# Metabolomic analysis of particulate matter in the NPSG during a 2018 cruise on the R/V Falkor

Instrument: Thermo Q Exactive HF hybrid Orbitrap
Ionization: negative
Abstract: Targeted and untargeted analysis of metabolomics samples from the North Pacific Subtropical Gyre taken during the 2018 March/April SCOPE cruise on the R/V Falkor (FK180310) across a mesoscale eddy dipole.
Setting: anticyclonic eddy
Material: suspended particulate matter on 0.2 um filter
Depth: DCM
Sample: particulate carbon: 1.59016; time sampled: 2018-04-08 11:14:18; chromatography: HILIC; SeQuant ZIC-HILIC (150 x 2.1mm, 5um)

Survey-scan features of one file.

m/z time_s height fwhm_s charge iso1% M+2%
689.449 1286 2.9e5 7 - - -
589.831 1286 2.2e5 8 - - -
349.390 1286 2.1e5 8 - - -
101.988 1287 4.7e5 41 - - -
761.252 1287 3.3e5 5 - - -
91.021 1288 3.2e5 16 - - -
339.925 1288 3.0e5 13 - - -
672.825 1288 1.7e5 6 - - -
167.960 1289 4.7e5 78 - - -
99.005 1289 4.0e5 50 - - -
782.073 1289 3.5e5 8 - - -
724.087 1289 3.4e5 7 - - -
179.986 1289 2.3e5 7 - - -
489.854 1289 2.1e5 4 - - -
297.923 1289 2.1e5 6 - - -
67.029 1289 1.5e5 7 - - -
376.907 1289 6.7e5 34 - - -
845.225 1289 5.6e5 12 2 52 -
789.740 1289 5.4e5 31 - - -
102.989 1289 4.9e5 24 - - -
800.771 1289 4.3e5 13 - - -
697.110 1289 3.9e5 4 - - -
399.884 1289 3.6e5 18 - - -
227.323 1289 3.4e5 14 - - -
757.749 1289 3.0e5 10 - - -
293.920 1289 3.0e5 34 - - -
187.955 1289 3.0e5 41 - - -
664.308 1289 2.5e5 21 - - -
523.860 1289 2.5e5 10 - - -
273.954 1289 2.4e5 16 - - -
142.995 1289 2.3e5 4 - - -
767.749 1290 4.8e5 4 - - -
545.819 1290 4.4e5 45 - - -
630.833 1290 3.4e5 32 - - -
760.094 1290 3.4e5 12 - - -
335.398 1290 3.3e5 6 - - -
808.759 1290 3.2e5 9 - - -
739.428 1290 3.1e5 7 - - -
758.786 1290 3.0e5 5 - - -
653.794 1290 2.7e5 4 - - -
114.935 1290 2.4e5 7 - - -
121.028 1290 1.6e5 5 - - -
